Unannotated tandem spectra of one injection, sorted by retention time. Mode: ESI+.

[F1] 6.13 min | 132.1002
# mz,rel_int
86.094,100
132.101,61
113.960,13
87.102,6
116.037,4
121.965,3
129.042,2

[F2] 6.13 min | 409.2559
# mz,rel_int
409.257,100
354.257,8
271.230,8
179.057,6
337.203,6
275.234,6
339.221,5
357.277,5
380.286,4
354.660,4
171.083,4
181.114,4
320.774,4
321.293,4
344.270,4
393.187,4
149.094,4
185.136,4
150.140,3
404.886,3
320.294,3
339.677,3

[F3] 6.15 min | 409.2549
# mz,rel_int
409.257,100
271.223,18
216.069,10
189.163,9
109.097,9
407.287,8
311.233,8
407.185,7
407.244,7
357.225,7
215.143,6
254.148,6
130.087,5
205.161,5
337.223,5
209.076,5
236.122,5
189.094,5
194.089,5
279.149,5
192.045,5
279.091,5

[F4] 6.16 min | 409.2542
# mz,rel_int
409.257,100
161.130,15
77.053,14
407.271,13
272.225,12
357.275,11
339.218,11
125.097,9
243.142,9
193.079,8
239.244,8
276.021,8
400.245,8
394.308,8
401.758,8
229.158,8
255.959,7
344.142,7
379.251,7
165.162,7
284.941,7
394.252,7

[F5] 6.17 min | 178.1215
# mz,rel_int
178.119,100
119.044,25
148.038,15
138.032,13
112.989,12
155.030,10

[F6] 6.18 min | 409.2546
# mz,rel_int
409.255,100
407.241,14
373.271,9
271.223,9
357.282,9
389.266,8
337.187,7
288.060,6
125.032,6
157.101,6
339.221,5
407.276,5
147.096,5
175.151,5
328.233,5
401.194,5
216.069,5
198.129,5
345.294,4
325.226,4
163.982,4
265.124,4

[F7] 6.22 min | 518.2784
# mz,rel_int
495.264,100
431.251,72
467.268,63
413.235,50
449.261,44
395.227,40
496.264,22
432.249,14
515.356,11
468.275,9
516.320,8
513.277,8
396.234,7
447.244,7
385.976,7
477.266,7
159.110,7
245.120,7
132.102,6
411.226,6
414.251,6
182.101,6

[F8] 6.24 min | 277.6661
# mz,rel_int
225.132,100
237.143,67
207.119,44
197.101,37
234.137,36
121.098,26
248.142,26
138.942,25
162.038,24
216.127,24
149.012,23
158.069,23
133.099,23
161.134,23
145.108,21
257.108,21
183.095,20
127.061,20
178.091,20
239.882,20
109.099,19
256.144,19

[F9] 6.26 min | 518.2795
# mz,rel_int
495.262,100
431.246,69
413.236,54
467.268,52
449.257,52
496.266,22
450.261,15
513.270,15
515.346,13
395.223,12
432.262,10
357.278,10
414.236,9
468.270,9
493.250,8
86.093,5
516.297,5
477.251,5
447.241,5
499.310,5
495.160,5
233.936,5

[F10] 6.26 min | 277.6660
# mz,rel_int
237.143,100
225.130,41
147.114,31
149.130,30
245.138,27
224.131,26
95.082,23
257.108,20
163.112,19
228.137,17
233.089,16
159.112,16
236.134,16
182.079,13
187.092,12
246.151,12
184.087,12
209.098,12
260.140,12
107.083,11
195.140,11
193.127,11

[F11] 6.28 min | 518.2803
# mz,rel_int
495.260,100
413.238,64
449.261,56
467.268,50
465.252,45
493.240,36
496.270,34
431.246,29
395.227,28
516.321,27
468.271,24
447.245,23
515.361,21
450.257,19
466.260,18
494.248,18
86.092,17
132.097,17
511.254,16
513.273,16
477.249,16
393.218,15

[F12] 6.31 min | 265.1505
# mz,rel_int
235.118,100
245.137,51
252.132,47
123.084,42
244.117,42
253.161,36
116.068,33
234.104,32
175.020,31
233.133,31
147.116,31
165.062,31
145.097,30
224.123,30
114.971,29
214.110,28
254.151,28
158.029,27
204.113,27
215.119,27
243.117,27
255.143,27

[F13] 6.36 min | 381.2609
# mz,rel_int
381.263,100
379.246,12
84.076,7
172.115,7
363.260,7
321.254,6
361.246,5
327.231,5
156.094,5
324.199,5
120.065,5
169.096,4
338.150,4
301.184,4
320.259,4
344.227,4
99.078,4
257.104,4
369.744,4
85.098,4
360.140,4
322.704,4

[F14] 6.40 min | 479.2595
# mz,rel_int
479.257,100
461.244,38
386.215,34
462.361,24
206.101,21
437.272,21
179.049,20
285.186,16
462.251,16
138.051,15
149.129,15
342.304,15
435.258,15
426.317,13
84.079,12
135.079,12
299.910,12
182.053,11
358.215,11
195.114,11
451.792,11
181.122,11

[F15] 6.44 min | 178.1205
# mz,rel_int
178.121,100
149.009,72
149.060,18
155.045,17
97.988,15
167.031,12
159.023,11
119.047,10
85.941,5

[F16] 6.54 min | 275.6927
# mz,rel_int
224.124,100
137.128,87
109.101,85
245.142,83
244.986,72
272.318,70
105.068,68
147.116,68
236.140,67
161.127,63
246.155,60
81.066,58
97.106,57
206.915,55
254.124,55
135.110,52
175.155,52
235.065,52
97.090,50
251.155,48
254.148,48
153.033,47

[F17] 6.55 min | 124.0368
# mz,rel_int
124.037,100
84.040,4
101.003,3

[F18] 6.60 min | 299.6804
# mz,rel_int
256.149,100
265.155,96
238.141,51
224.126,36
282.285,32
298.150,30
229.121,28
201.992,24
187.154,24
247.150,23
270.147,23
234.187,22
155.066,20
245.042,20
246.071,20
190.093,19
244.250,19
249.143,19
229.770,19
259.134,19
257.247,18
205.117,17

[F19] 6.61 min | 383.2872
# mz,rel_int
213.038,100
173.131,76
293.203,58
132.097,57
213.165,52
171.114,51
345.247,49
139.085,48
166.145,44
290.251,42
325.119,42
241.158,40
292.268,40
381.165,40
381.243,40
366.274,38
367.300,38
159.107,36
309.265,36
353.251,36
151.151,35
81.067,34

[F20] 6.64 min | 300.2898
# mz,rel_int
300.291,100
282.279,75
283.281,33
256.156,19
270.278,15
165.085,13
274.163,12
296.018,12
187.087,11
225.133,10
284.301,10
238.259,9
256.115,9
253.184,9
264.260,9
268.264,9
240.140,9
159.070,9
251.993,8
188.093,8
181.042,7
196.112,7

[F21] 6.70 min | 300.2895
# mz,rel_int
300.292,100
282.276,42
254.287,22
263.124,14
259.150,12
107.079,12
129.137,12
90.958,11
224.097,11
257.219,11
192.012,11
271.277,11
281.172,11
104.943,10
291.168,10
202.079,10
252.040,10
283.243,10
190.960,9
202.188,9
240.099,9
247.155,9

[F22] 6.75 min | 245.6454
# mz,rel_int
234.138,100
119.087,26
197.106,26
202.090,23
178.096,22
216.118,22
164.074,19
185.102,19
145.096,19
81.067,18
159.112,18
162.133,18
237.142,18
238.053,18
93.067,17
237.086,17
243.140,16
108.088,16
151.071,16
225.117,16
99.114,15
203.114,15

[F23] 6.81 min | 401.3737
# mz,rel_int
401.374,100
358.285,11
342.301,6
102.052,5
324.292,5
357.280,3
359.288,3
264.269,2
306.274,1
216.183,1
265.255,1
136.120,1
296.304,1
343.299,1
325.292,1
116.066,1
307.285,1
340.274,1
106.070,1
162.135,1
367.252,1
149.132,1

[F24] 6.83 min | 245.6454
# mz,rel_int
234.139,100
243.140,22
232.055,15
225.130,15
204.109,14
149.090,14
216.128,13
217.097,12
170.079,11
171.086,11
136.044,10
237.140,10
146.082,10
87.099,9
143.088,9
199.061,9
237.106,9
147.118,8
187.147,8
215.058,8
143.054,8
145.097,8

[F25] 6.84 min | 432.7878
# mz,rel_int
412.274,100
357.279,96
421.281,92
431.246,60
413.236,41
412.776,36
403.269,29
421.781,26
403.770,21
395.227,19
414.239,17
358.277,15
161.132,9
215.179,8
413.276,8
422.283,8
422.784,6
121.100,6
404.267,6
396.228,5
261.184,5
247.172,5

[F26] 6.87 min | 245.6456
# mz,rel_int
234.137,100
207.119,90
243.143,55
83.082,54
169.051,52
225.132,52
227.120,44
236.091,41
200.884,40
178.087,36
244.116,34
237.124,33
130.037,31
205.099,29
209.106,29
157.110,27
201.160,27
149.131,26
197.053,26
203.145,26
124.154,25
135.097,25

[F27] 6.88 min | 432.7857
# mz,rel_int
357.277,100
412.276,88
421.278,71
413.236,61
414.240,36
431.250,34
403.266,33
414.324,28
412.771,26
369.236,20
413.287,19
421.786,19
275.163,17
415.319,15
416.333,15
161.137,13
323.197,13
396.231,11
237.146,11
411.274,11
366.307,11
430.768,11

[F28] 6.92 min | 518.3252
# mz,rel_int
518.326,100
184.071,57
264.268,15
501.301,15
104.105,14
515.329,6
449.263,6
495.262,5
516.300,5
202.015,5
431.243,4
455.264,4
327.753,4
500.319,4
124.997,4
252.265,4
467.264,4
185.075,4
335.259,3
457.240,3
335.194,3
287.170,3

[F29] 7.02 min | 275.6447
# mz,rel_int
211.131,100
252.952,77
256.269,65
177.034,54
229.048,54
217.048,51
245.134,51
252.069,51
95.082,49
121.101,43
234.138,43
240.098,43
270.987,43
273.154,43
262.152,42
133.065,40
274.093,40
79.052,38
83.018,38
89.057,38
173.095,38
254.127,38

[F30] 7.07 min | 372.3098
# mz,rel_int
372.312,100
85.026,23
357.278,13
313.238,13
205.191,4
211.154,4
144.099,3
86.095,2
370.261,2
86.078,2
185.219,2
292.100,2
145.102,2
262.189,2
188.144,2
211.201,2
363.155,2
149.136,2
244.217,2
313.158,2
355.265,2
117.071,2

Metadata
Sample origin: Mus musculus
Acquired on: maXis
Preparation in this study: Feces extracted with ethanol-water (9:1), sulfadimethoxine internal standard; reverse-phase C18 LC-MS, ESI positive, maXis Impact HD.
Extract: ethanol-water (9:1)
Health: NASH, HCC, no IgA
Time: 11 months
Method: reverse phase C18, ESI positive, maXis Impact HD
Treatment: high-fat diet
Genotype: Iga knockout
Antibiotics: none
Material: feces
Strain: C57Bl/6
Data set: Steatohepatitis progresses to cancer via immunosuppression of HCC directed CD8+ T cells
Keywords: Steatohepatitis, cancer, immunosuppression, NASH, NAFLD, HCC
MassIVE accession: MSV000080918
